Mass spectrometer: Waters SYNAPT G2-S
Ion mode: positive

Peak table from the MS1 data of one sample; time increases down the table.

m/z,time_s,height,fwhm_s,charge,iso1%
219.9313,215,4.3e2,28,-,-
303.8835,215,2.9e2,193,-,-
210.9315,215,2.1e2,56,-,-
245.8789,215,1.7e2,44,-,-
189.0483,220,1.2e3,44,-,-
385.8401,220,4.1e2,73,-,-
116.9623,220,3.8e2,53,-,-
110.9612,220,3.7e2,112,-,-
149.9281,220,3.1e2,105,-,-
243.1199,224,1.1e3,16,-,-
177.9005,224,3.9e2,56,-,-
308.8696,224,3.6e2,84,-,-
179.9373,224,2.9e2,69,-,-
296.9054,224,2.9e2,84,-,-
212.8804,224,2.7e2,44,-,-
210.1123,224,2.4e2,53,-,-
329.8462,224,2.3e2,92,-,-
218.1082,224,2.0e2,25,-,-
151.9474,224,1.5e2,20,-,-
286.9209,228,1.6e3,228,-,-
215.8894,228,6.8e2,104,-,-
246.8942,228,5.9e2,213,-,-
243.8871,228,4.9e2,32,-,-
280.0970,228,3.6e2,41,-,-
104.0087,228,3.6e2,84,-,-
194.9281,228,2.7e2,60,-,-
100.9326,228,2.3e2,160,-,-
166.9587,232,5.5e2,60,-,-
263.9028,232,3.7e2,81,-,-
193.9389,232,3.7e2,33,-,-
261.1299,232,3.1e2,43,-,-
267.1347,232,2.4e2,43,-,-
335.8635,232,2.2e2,33,-,-
139.9643,232,2.1e2,32,-,-
192.9290,235,6.9e2,60,-,-
219.9271,235,3.9e2,36,-,-
183.9181,235,3.5e2,40,-,-
118.0654,235,3.2e2,68,-,-
168.9252,235,3.2e2,60,-,-
245.0781,235,2.2e2,33,-,-
251.1252,235,1.5e2,36,-,-
137.9642,240,5.5e2,56,-,-
288.8639,240,4.1e2,177,-,-
219.9352,240,3.4e2,36,-,-
285.8813,240,3.0e2,197,-,-
125.9637,240,2.7e2,48,-,-
291.8546,240,2.5e2,53,-,-
152.9795,240,2.0e2,63,-,-
247.8922,244,7.0e2,149,-,-
177.9026,244,4.6e2,56,-,-
215.8936,244,3.9e2,25,-,-
207.9846,244,3.2e2,73,-,-
207.0993,244,2.3e2,25,-,-
279.8648,248,7.3e2,68,-,-
357.8404,248,5.3e2,68,-,-
144.9826,248,4.6e2,164,-,-
140.9924,248,4.4e2,64,-,-
154.9680,248,2.5e2,33,-,-
185.8938,248,1.8e2,56,-,-
237.9371,252,6.5e2,168,-,-
291.8593,252,5.7e2,88,-,-
414.2734,252,5.7e2,51,-,-
102.9548,252,5.3e2,217,-,-
270.9042,252,5.2e2,33,-,-
119.9576,252,2.4e2,112,-,-
239.9569,252,2.2e2,36,-,-
408.8536,252,2.2e2,20,-,-
213.1103,252,2.0e2,28,-,-
158.1182,252,1.7e2,40,-,-
168.9551,252,1.3e2,23,-,-
189.9450,256,3.0e2,25,-,-
194.9506,256,2.8e2,36,-,-
110.9761,256,2.7e2,44,-,-
229.8622,256,2.2e2,104,-,-
196.4114,256,1.6e2,32,-,-
220.9356,260,4.1e2,33,-,-
135.0442,260,2.5e2,68,-,-
231.1212,260,2.2e2,20,-,-
760.5688,260,2.2e2,33,-,-
806.5821,260,1.9e2,36,-,-
202.8961,260,1.9e2,33,-,-
179.0640,263,1.2e3,23,-,-
755.1229,263,9.3e2,23,-,-
219.8965,263,3.1e2,104,-,-
411.7579,263,3.0e2,107,-,-
228.8850,263,2.4e2,16,-,-
180.8910,263,2.2e2,44,-,-
138.9727,263,2.2e2,36,-,-
243.1208,263,2.1e2,101,-,-
173.9796,263,1.8e2,28,-,-
761.5885,263,1.5e2,61,-,-
269.9115,268,1.6e3,157,-,-
257.1365,268,1.5e3,20,-,-
144.9921,268,5.3e2,20,-,-
179.9905,268,4.5e2,232,-,-
234.8645,268,4.5e2,41,-,-
237.9413,268,4.4e2,32,-,-
211.9256,268,2.9e2,33,-,-
115.9792,268,2.6e2,120,-,-
786.5891,268,2.0e2,20,-,-
348.8868,272,3.9e2,48,-,-
230.8907,272,3.9e2,72,-,-
179.1065,272,3.3e2,43,-,-
227.9400,272,3.1e2,25,-,-
195.1214,272,3.0e2,91,-,-
172.8624,272,2.8e2,76,-,-
142.9904,272,2.3e2,68,-,-
209.9420,276,9.8e2,105,-,-
197.9099,276,6.0e2,68,-,-
251.8993,276,5.4e2,36,-,-
125.9654,276,4.4e2,40,-,-
179.9928,276,3.3e2,76,-,-
219.9002,276,3.1e2,41,-,-
760.5835,276,3.1e2,44,-,-
225.9128,276,3.0e2,36,-,-
143.9692,276,2.8e2,32,-,-
136.9304,276,2.8e2,32,-,-
226.9552,276,2.3e2,40,-,-
368.8284,276,2.3e2,56,-,-
172.9773,280,1.2e3,168,-,-
223.9074,280,1.1e3,205,-,-
201.8874,280,7.1e2,144,-,-
166.9593,280,6.0e2,23,-,-
255.1202,280,5.0e2,16,-,-
168.9175,280,4.0e2,172,-,-
275.8904,280,3.5e2,28,-,-
156.9646,280,2.8e2,88,-,-
231.9601,280,2.8e2,72,-,-
105.9629,280,2.3e2,99,-,-
269.8781,280,1.8e2,40,-,-
262.8566,285,6.3e2,112,-,-
243.8847,285,5.6e2,124,-,-
287.9205,285,3.9e2,92,-,-
174.9384,285,3.6e2,84,-,-
212.8821,285,3.6e2,23,-,-
234.9394,285,3.2e2,41,-,-
415.2714,285,2.4e2,64,-,-
309.8659,285,2.3e2,79,-,-
173.8704,285,1.6e2,28,-,-
179.9387,285,1.4e2,56,-,-
142.9666,288,1.5e3,299,-,-
159.9572,288,6.6e2,160,-,-
185.9278,288,3.9e2,44,-,-
385.8442,288,3.7e2,25,-,-
182.9329,288,2.8e2,88,-,-
402.8066,288,2.3e2,132,-,-
445.8071,288,2.1e2,23,-,-
101.9400,291,7.8e2,140,-,-
114.9643,291,5.6e2,60,-,-
234.8613,291,2.9e2,153,-,-
280.0955,291,2.6e2,84,-,-
235.1687,291,2.5e2,88,-,-
139.9632,291,2.4e2,77,-,-
126.9599,291,2.4e2,164,-,-
336.8235,291,2.1e2,15,-,-
782.5603,291,2.0e2,20,-,-
134.9426,291,1.9e2,31,-,-
177.1282,296,7.4e2,20,-,-
142.9864,296,3.5e2,124,-,-
317.8539,296,3.2e2,153,-,-
414.2620,296,3.0e2,44,-,-
190.9540,296,2.5e2,40,-,-
204.9484,296,2.4e2,28,-,-
251.9101,296,2.3e2,20,-,-
239.0931,296,2.2e2,25,-,-
172.1525,296,1.8e2,36,-,-
136.4626,296,1.7e2,23,-,-
184.8854,300,1.5e3,292,-,-
275.8870,300,6.2e2,109,-,-
125.9718,300,3.9e2,44,-,-
140.9609,300,3.5e2,99,-,-
169.9321,300,3.4e2,107,-,-
140.9722,300,2.5e2,64,-,-
311.9339,300,2.4e2,36,-,-
137.0467,300,2.2e2,72,-,-
182.0580,300,2.2e2,31,-,-
250.9544,304,6.3e2,132,-,-
291.8639,304,4.9e2,31,-,-
258.8867,304,4.5e2,101,-,-
246.8968,304,3.8e2,56,-,-
193.9303,304,3.6e2,56,-,-
199.1781,304,3.3e2,28,-,-
154.9661,304,3.0e2,53,-,-
115.9397,304,2.5e2,28,-,-
297.8371,304,2.3e2,88,-,-
211.9462,304,2.0e2,40,-,-
240.8835,304,2.0e2,28,-,-
267.8750,304,1.9e2,20,-,-
269.9102,308,1.3e3,49,-,-
227.8843,308,1.1e3,149,-,-
279.8664,308,7.4e2,76,-,-
116.9754,308,6.8e2,36,-,-
156.0430,308,4.7e2,33,-,-
100.5101,308,4.5e2,56,-,-
367.8262,308,3.9e2,88,-,-
185.8849,308,3.5e2,31,-,-
273.8923,308,3.1e2,28,-,-
158.0957,308,2.9e2,36,-,-
239.9559,308,2.8e2,25,-,-
207.0989,308,2.3e2,40,-,-
